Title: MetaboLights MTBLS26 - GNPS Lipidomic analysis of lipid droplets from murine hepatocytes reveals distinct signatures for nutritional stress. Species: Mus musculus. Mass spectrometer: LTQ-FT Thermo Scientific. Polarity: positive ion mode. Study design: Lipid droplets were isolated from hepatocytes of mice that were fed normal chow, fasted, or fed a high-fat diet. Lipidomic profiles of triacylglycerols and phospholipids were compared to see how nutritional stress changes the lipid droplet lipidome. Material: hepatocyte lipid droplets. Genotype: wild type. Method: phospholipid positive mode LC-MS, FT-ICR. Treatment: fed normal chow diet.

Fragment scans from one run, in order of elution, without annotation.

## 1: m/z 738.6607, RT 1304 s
(465.303,100) (577.451,97) (439.302,52) (721.450,10)

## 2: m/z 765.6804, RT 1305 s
(465.330,100) (603.443,85) (467.359,49) (463.307,38) (491.326,24) (575.403,24) (747.411,18) (604.434,16) (466.376,14) (468.354,7)

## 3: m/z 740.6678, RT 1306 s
(466.354,100) (578.425,99) (579.438,67) (465.391,50) (440.316,50) (467.366,44) (439.331,28) (441.316,22) (577.394,16) (723.480,11)

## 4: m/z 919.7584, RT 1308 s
(902.616,100) (600.438,28) (598.420,26) (597.389,22) (599.487,20) (901.683,18) (622.424,15) (621.405,11) (624.429,9) (884.606,8)

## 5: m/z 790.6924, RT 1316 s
(773.483,100) (601.428,88) (493.342,79) (629.443,77) (491.383,58) (575.402,26) (463.359,24) (467.331,19) (519.325,18) (573.421,17)

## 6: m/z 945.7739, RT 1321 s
(928.686,100) (600.464,70) (599.448,70) (648.456,25) (927.730,22) (647.445,19) (910.635,12) (598.486,7) (311.275,7) (337.244,6)

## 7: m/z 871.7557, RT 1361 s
(854.600,100) (574.418,26) (600.433,18) (573.441,12) (599.525,9) (836.681,8)

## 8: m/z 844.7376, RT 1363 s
(827.560,100) (573.405,83) (547.385,50) (599.423,28) (809.619,12) (545.367,8) (549.449,4) (575.439,4)

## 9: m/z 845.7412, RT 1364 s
(828.585,100) (574.414,54) (573.433,29) (548.375,29) (600.397,23) (547.383,17) (810.605,10) (599.462,8) (546.340,5) (572.434,5)

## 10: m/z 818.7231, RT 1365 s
(547.398,100) (573.419,85) (801.508,70) (521.391,65) (545.430,32) (575.392,23) (601.458,22) (519.378,17) (783.545,12) (549.369,8)

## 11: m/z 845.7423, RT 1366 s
(828.567,100) (574.450,57) (573.512,32) (548.364,29) (600.446,20) (547.381,18) (810.539,9) (827.614,8) (599.433,6) (546.441,5)

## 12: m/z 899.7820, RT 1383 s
(882.571,100) (601.475,20) (600.401,15) (602.463,15) (599.430,8) (864.587,6) (603.500,5) (604.570,5)

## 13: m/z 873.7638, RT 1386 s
(856.599,100) (838.631,11) (575.359,10) (576.473,10) (600.398,10) (599.459,7) (602.413,7) (601.417,6) (577.451,6) (598.487,5)

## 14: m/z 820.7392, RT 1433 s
(547.402,100) (549.391,89) (575.435,69) (523.429,56) (521.404,25) (803.430,19) (577.449,7)

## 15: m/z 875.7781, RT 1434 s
(858.605,100) (601.428,17) (577.473,14) (576.491,12) (602.491,12) (578.384,11) (575.496,7) (600.451,7) (840.602,7) (603.511,4)

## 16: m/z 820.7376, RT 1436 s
(547.409,100) (549.396,81) (575.407,66) (523.405,53) (521.355,27) (803.493,16) (577.410,8)

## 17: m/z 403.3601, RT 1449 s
(385.307,100) (367.315,52) (329.200,37) (291.187,31) (311.206,29) (199.051,24) (163.170,21) (349.323,21) (347.291,18) (305.359,18)

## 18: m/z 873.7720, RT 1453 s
(856.607,100) (600.459,23) (576.456,19) (575.451,16) (599.410,13) (855.632,12) (838.644,8) (574.441,8) (602.477,6) (573.510,5)

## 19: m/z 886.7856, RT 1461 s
(610.298,100) (629.352,38) (603.357,23) (560.545,6)

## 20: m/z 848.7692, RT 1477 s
(575.414,100) (549.394,47) (577.397,41) (551.447,15) (831.479,12) (603.452,6)

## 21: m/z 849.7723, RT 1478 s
(576.436,100) (575.430,52) (578.472,37) (550.411,36) (549.365,27) (552.412,24) (577.480,20) (832.622,19) (551.413,11) (604.365,7)

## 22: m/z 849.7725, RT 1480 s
(576.422,100) (575.444,61) (550.420,44) (578.411,42) (549.420,27) (552.445,26) (577.448,25) (832.634,17) (551.464,17) (604.476,6)

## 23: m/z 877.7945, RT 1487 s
(860.575,100) (604.462,67) (603.470,64) (578.470,57) (577.407,49) (602.473,41) (576.497,29) (579.449,27) (580.414,26) (842.631,12)

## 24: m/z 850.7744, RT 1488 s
(577.506,100) (576.451,50) (550.463,40) (552.350,30) (579.468,29) (833.789,21) (551.260,17) (575.568,13) (815.453,13) (833.151,8)

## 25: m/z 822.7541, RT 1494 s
(549.514,100) (577.471,29) (523.375,27) (551.457,23) (805.439,8)

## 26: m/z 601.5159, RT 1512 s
(265.225,100) (319.222,95) (263.198,91) (527.456,75) (545.548,59) (339.213,50) (245.177,39) (247.215,27) (163.115,26) (149.086,25)

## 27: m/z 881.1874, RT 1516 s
(624.433,100) (598.419,91) (600.423,51) (597.438,47) (623.452,44) (599.452,29) (602.409,23) (576.413,17) (578.593,14) (601.493,10)

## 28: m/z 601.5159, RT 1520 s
(319.206,100) (265.150,71) (263.195,57) (527.423,56) (339.195,50) (545.423,40) (245.236,32) (163.118,20) (149.185,20) (509.364,19)

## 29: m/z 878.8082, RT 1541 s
(579.474,100) (578.462,95) (605.478,68) (604.469,50) (861.547,33) (577.383,30) (603.462,11)

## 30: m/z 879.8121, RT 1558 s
(580.440,100) (579.479,97) (605.485,69) (606.475,60) (578.539,45) (604.493,40) (862.724,39) (577.562,19) (603.299,8) (576.960,6)

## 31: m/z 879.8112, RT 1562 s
(579.480,100) (580.408,82) (862.520,54) (578.396,53) (605.414,51) (606.489,42) (604.413,20) (577.371,16) (607.324,6) (603.533,5)

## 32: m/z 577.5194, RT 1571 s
(265.204,100) (247.190,31) (313.227,28) (239.054,26) (321.370,17) (135.088,15) (503.394,13) (149.147,13) (163.116,10) (165.097,7)

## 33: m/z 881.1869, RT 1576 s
(599.407,100) (625.417,60) (580.457,51) (579.449,44) (581.504,40) (577.432,26) (606.444,26) (605.424,25) (607.563,23) (578.393,19)

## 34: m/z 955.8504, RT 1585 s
(938.604,100) (840.016,24) (888.298,15) (448.230,10) (673.132,10) (654.633,9) (672.403,9) (317.233,6) (577.582,5)

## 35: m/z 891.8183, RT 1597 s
(592.458,100) (591.472,88) (618.465,48) (603.493,47) (617.472,44) (874.490,32) (577.449,31) (578.555,31) (604.500,27) (873.473,11)

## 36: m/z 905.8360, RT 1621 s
(606.472,100) (632.430,86) (605.477,75) (578.436,60) (577.475,49) (604.485,46) (631.435,45) (888.556,38) (603.472,36) (576.439,12)

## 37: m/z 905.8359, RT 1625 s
(606.469,100) (605.491,80) (632.492,68) (578.463,60) (577.491,49) (604.477,47) (631.488,44) (888.606,31) (603.459,28) (576.430,14)

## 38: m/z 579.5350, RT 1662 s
(253.042,100) (235.144,17) (137.056,16) (151.083,15) (165.045,13) (179.195,10) (311.285,8) (309.249,7) (271.240,4)

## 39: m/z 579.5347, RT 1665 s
(253.056,100) (235.136,22) (137.056,13) (165.087,10) (309.174,10) (151.108,8) (179.092,7)

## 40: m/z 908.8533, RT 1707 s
(635.470,100) (579.559,75) (578.501,64) (634.613,58) (609.444,57) (608.502,50) (607.375,43) (633.627,18) (577.384,18) (891.821,12)

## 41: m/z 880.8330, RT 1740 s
(607.424,100) (579.440,63) (551.362,41) (598.372,21) (593.379,21) (624.490,15) (623.477,10) (597.454,7) (602.533,5) (599.377,5)

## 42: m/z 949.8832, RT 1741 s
(649.596,100) (932.600,62) (606.589,45) (648.701,43) (650.545,42) (605.694,38) (675.742,37) (652.592,33) (604.393,26) (651.779,24)

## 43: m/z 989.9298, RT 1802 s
(972.850,100) (690.558,77) (688.774,56) (689.587,53) (603.517,52) (604.517,29) (691.609,25) (692.667,21) (605.519,18) (954.756,18)

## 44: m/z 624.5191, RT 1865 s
(463.307,100) (327.266,41) (555.859,11) (556.816,6) (607.357,6) (589.452,5)

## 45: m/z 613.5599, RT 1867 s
(544.739,100) (358.051,72) (357.171,66) (356.106,59) (476.815,45) (355.020,43) (313.315,32) (545.853,31) (314.367,25) (596.308,24)

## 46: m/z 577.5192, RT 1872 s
(265.211,100) (508.869,79) (313.279,35) (239.175,34) (247.240,23) (355.022,18) (509.895,18) (414.900,10) (177.122,8) (165.176,7)

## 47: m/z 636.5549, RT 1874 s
(619.367,100) (568.726,44) (601.638,42) (339.387,32) (568.101,23) (573.687,11) (365.444,9) (337.094,8) (591.227,7) (590.026,7)

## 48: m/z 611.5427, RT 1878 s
(355.974,100) (355.035,72) (542.942,12) (593.984,10) (281.100,9) (221.170,7) (222.209,7) (576.389,7) (371.044,6) (268.091,6)

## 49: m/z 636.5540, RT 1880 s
(601.473,100) (619.526,100) (365.412,25) (339.260,24) (337.312,23) (568.904,17) (613.021,16) (567.728,14) (341.190,11) (459.506,11)

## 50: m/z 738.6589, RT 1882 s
(465.289,100) (577.392,72) (439.287,61) (467.386,15) (721.499,13) (493.417,5)

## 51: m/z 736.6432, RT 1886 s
(463.234,100) (439.297,97) (575.524,97) (465.447,29) (437.322,26) (719.260,16) (577.456,15)

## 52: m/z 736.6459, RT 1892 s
(463.285,100) (575.380,95) (439.370,89) (437.273,33) (719.593,18) (465.432,17) (577.611,10)

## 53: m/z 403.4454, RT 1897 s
(385.128,100) (386.162,29) (333.103,14) (313.045,13) (342.780,11) (357.277,11) (328.778,9) (362.224,7) (296.955,7) (367.414,7)

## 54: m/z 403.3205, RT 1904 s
(385.260,100) (331.161,57) (343.118,53) (386.285,36) (357.065,35) (283.173,27) (398.133,18) (243.133,15) (265.141,11) (368.000,7)

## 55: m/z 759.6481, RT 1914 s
(281.096,100) (282.072,77) (428.854,56) (503.216,48) (341.032,44) (342.079,43) (504.038,37) (690.364,27) (356.008,25) (429.964,23)

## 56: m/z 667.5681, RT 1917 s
(368.348,100) (367.209,45) (650.469,43) (370.432,28) (599.985,26) (599.035,23) (649.879,21) (632.579,20) (479.550,15) (367.814,15)

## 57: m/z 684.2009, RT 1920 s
(428.933,100) (341.024,29) (354.967,20) (266.808,5)

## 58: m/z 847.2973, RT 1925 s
(573.456,100) (575.516,74) (829.498,51) (549.561,44) (778.993,13) (263.261,13) (601.450,13) (551.425,10) (577.140,9) (602.046,7)

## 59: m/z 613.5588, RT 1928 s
(357.109,100) (358.110,94) (356.091,92) (355.038,46) (545.417,29) (223.244,23) (340.406,21) (339.365,18) (544.401,15) (284.271,12)

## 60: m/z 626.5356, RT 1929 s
(465.311,100) (327.181,23) (609.313,11)

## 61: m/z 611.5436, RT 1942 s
(355.991,100) (354.989,60) (576.436,12) (267.068,7) (593.717,6) (577.983,5) (222.099,4)

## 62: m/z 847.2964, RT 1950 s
(575.418,100) (573.457,87) (547.606,65) (549.474,59) (778.457,24) (829.519,21) (632.000,7) (602.000,6) (647.091,6) (601.455,5)

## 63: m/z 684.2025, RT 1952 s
(428.921,100) (340.938,35) (355.040,17) (221.147,5) (266.986,4) (637.567,4) (409.304,4)

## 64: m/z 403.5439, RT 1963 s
(334.949,100) (385.237,46) (386.095,28) (357.149,19) (328.763,19) (367.269,19) (335.934,17) (321.282,13) (276.819,11) (285.324,10)

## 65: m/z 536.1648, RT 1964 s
(518.742,100) (280.984,49) (502.848,38) (221.083,4)

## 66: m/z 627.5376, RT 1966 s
(466.290,100) (465.397,29) (327.291,19) (328.271,13) (610.148,7)

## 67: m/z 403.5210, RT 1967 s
(334.991,100) (386.065,42) (385.109,38) (250.910,24) (356.994,19) (243.064,18) (227.156,17) (342.914,17) (311.075,11) (368.264,8)

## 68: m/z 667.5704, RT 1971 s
(368.269,100) (367.379,96) (650.491,79) (394.044,40) (370.446,24) (607.590,23) (598.862,20) (369.407,17) (649.862,16) (599.674,15)

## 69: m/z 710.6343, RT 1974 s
(411.369,100) (437.312,86) (549.488,83) (439.433,77) (577.502,59) (693.466,27) (465.276,25) (641.542,7) (605.500,7) (642.685,5)

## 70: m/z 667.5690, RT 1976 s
(368.317,100) (367.340,81) (650.502,34) (369.238,32) (604.411,29) (393.237,29) (353.915,23) (555.319,16) (621.765,14) (534.421,14)

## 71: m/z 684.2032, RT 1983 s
(428.931,100) (340.914,43) (355.156,19) (666.350,7) (267.035,5) (383.191,4)

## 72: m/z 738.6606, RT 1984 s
(465.309,100) (577.416,62) (439.301,57) (467.345,18) (721.499,16) (464.560,5) (493.493,5)

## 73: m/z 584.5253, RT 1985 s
(311.104,100) (285.211,98) (465.420,90) (567.086,87) (313.231,69) (423.195,64) (549.356,46) (436.812,30) (447.183,29) (545.497,19)

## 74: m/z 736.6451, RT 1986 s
(463.300,100) (439.253,78) (575.463,77) (437.306,32) (465.369,31) (719.426,14) (577.505,9) (438.534,6)

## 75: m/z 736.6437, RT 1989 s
(463.289,100) (575.413,100) (439.386,81) (437.404,45) (465.429,35) (719.539,15) (701.732,9)

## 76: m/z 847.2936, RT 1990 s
(573.406,100) (829.575,98) (575.462,83) (549.383,53) (547.560,22) (811.646,17) (601.773,11) (802.762,8) (678.767,7)

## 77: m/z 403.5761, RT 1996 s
(334.905,100) (356.915,30) (385.257,30) (329.000,29) (386.102,23) (345.272,16) (240.900,12) (242.903,12) (253.175,11) (394.859,8)

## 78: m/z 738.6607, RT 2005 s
(465.298,100) (439.276,70) (577.438,52) (467.415,9) (721.402,8) (549.427,6) (493.310,5)

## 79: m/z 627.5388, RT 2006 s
(466.397,100) (465.348,24) (328.325,15) (610.224,11) (327.201,9) (355.280,4)

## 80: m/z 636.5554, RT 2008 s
(619.382,100) (601.570,84) (339.262,58) (568.560,34) (337.336,30) (365.261,28) (567.708,17) (500.959,6) (255.273,4)

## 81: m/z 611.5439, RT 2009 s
(355.980,100) (354.996,72) (281.053,10) (576.460,10) (282.230,7) (370.778,5) (221.165,5) (593.824,5) (222.073,4)

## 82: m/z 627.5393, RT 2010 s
(466.445,100) (465.419,24) (328.169,15) (327.285,14) (610.398,12)

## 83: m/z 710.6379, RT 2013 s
(437.303,100) (439.384,69) (549.468,63) (577.460,48) (411.299,45) (465.422,32) (521.869,5) (551.591,5) (413.403,5)

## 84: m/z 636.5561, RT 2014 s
(601.574,100) (619.464,71) (339.377,16) (337.405,15) (377.229,7) (477.034,6) (553.885,6) (499.284,6) (365.137,5)

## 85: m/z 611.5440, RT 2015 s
(355.998,100) (354.977,67) (282.078,11) (267.025,9) (576.586,8) (593.833,8) (371.876,8) (268.065,7) (577.848,5) (221.154,5)

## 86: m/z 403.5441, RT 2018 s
(334.974,100) (386.243,24) (357.099,17) (368.172,12) (250.909,12) (343.133,12) (385.315,11) (252.806,8) (315.038,5) (360.869,5)

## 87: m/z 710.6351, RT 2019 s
(437.378,100) (439.386,43) (411.438,39) (577.438,37) (549.339,30) (465.472,14) (693.399,12) (692.798,8) (642.966,5) (551.622,5)

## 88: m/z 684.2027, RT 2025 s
(428.931,100) (341.058,35) (355.058,18) (267.077,7) (281.151,4) (325.057,4)

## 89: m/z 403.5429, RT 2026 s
(335.015,100) (385.187,61) (356.754,47) (335.863,40) (386.260,23) (328.986,13) (263.183,10) (327.220,9) (339.229,9) (276.963,9)

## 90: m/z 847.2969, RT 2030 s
(575.564,100) (573.536,88) (829.621,50) (549.557,25) (601.633,24) (577.374,15) (804.864,15) (642.950,13)

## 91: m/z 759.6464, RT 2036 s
(280.972,100) (282.009,27) (503.992,24) (503.120,20) (429.914,10) (356.106,10) (266.080,7) (741.856,7) (414.958,5) (429.226,5)

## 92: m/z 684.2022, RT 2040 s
(428.911,100) (341.053,28) (355.090,14) (410.324,8) (409.457,5) (267.063,5) (384.169,4)

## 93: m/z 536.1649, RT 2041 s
(518.803,100) (280.995,46) (502.812,34) (221.137,4)

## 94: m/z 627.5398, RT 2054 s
(466.331,100) (465.383,24) (327.101,24) (328.301,17) (610.376,14) (592.393,4)

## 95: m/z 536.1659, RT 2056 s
(518.745,100) (280.992,50) (502.820,41) (221.196,5)

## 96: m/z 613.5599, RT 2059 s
(356.003,100) (358.073,85) (357.149,60) (578.558,29) (355.063,28) (596.440,20) (342.207,16) (313.298,16) (545.034,14) (340.263,14)

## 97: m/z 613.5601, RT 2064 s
(357.179,100) (355.992,75) (358.089,66) (595.658,36) (340.386,23) (578.384,22) (313.387,18) (367.340,17) (281.970,12) (314.356,12)

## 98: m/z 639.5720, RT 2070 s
(604.519,100) (342.355,90) (571.808,60) (366.360,59) (365.838,52) (340.205,41) (622.168,36) (365.285,26) (368.322,24) (570.774,24)

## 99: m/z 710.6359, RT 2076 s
(437.257,100) (549.461,56) (411.358,46) (439.339,43) (577.646,27) (521.041,7) (693.265,4)

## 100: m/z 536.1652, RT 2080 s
(518.760,100) (280.973,62) (502.789,36) (298.700,4)

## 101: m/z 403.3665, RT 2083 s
(334.892,100) (250.828,25) (264.944,18) (386.102,17) (328.872,16) (385.310,12) (356.998,12) (252.999,10) (285.955,9) (240.950,9)

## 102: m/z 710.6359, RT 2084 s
(437.355,100) (549.457,39) (577.402,38) (411.286,28) (439.411,22) (465.460,17) (693.040,9)

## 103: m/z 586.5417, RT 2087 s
(313.202,100) (467.516,53) (425.375,43) (551.396,35) (439.362,27) (453.431,23) (397.191,21) (569.265,19) (411.169,17) (452.906,15)

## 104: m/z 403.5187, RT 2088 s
(334.927,100) (385.171,19) (251.077,14) (226.922,13) (357.006,10) (386.360,10) (344.998,9) (385.723,9) (368.449,8) (240.955,7)

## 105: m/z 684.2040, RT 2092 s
(429.048,100) (341.074,30) (355.035,20) (358.832,6) (578.470,6) (267.115,5)

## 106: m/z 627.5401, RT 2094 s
(466.413,100) (465.336,31) (328.270,15) (610.228,9) (327.338,9)

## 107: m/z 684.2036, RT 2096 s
(428.946,100) (340.980,32) (355.087,17) (267.028,4) (410.397,4)

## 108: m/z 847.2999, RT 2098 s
(573.560,100) (575.274,76) (547.488,40) (575.786,27) (811.648,24) (549.553,16) (829.863,15) (235.086,13)
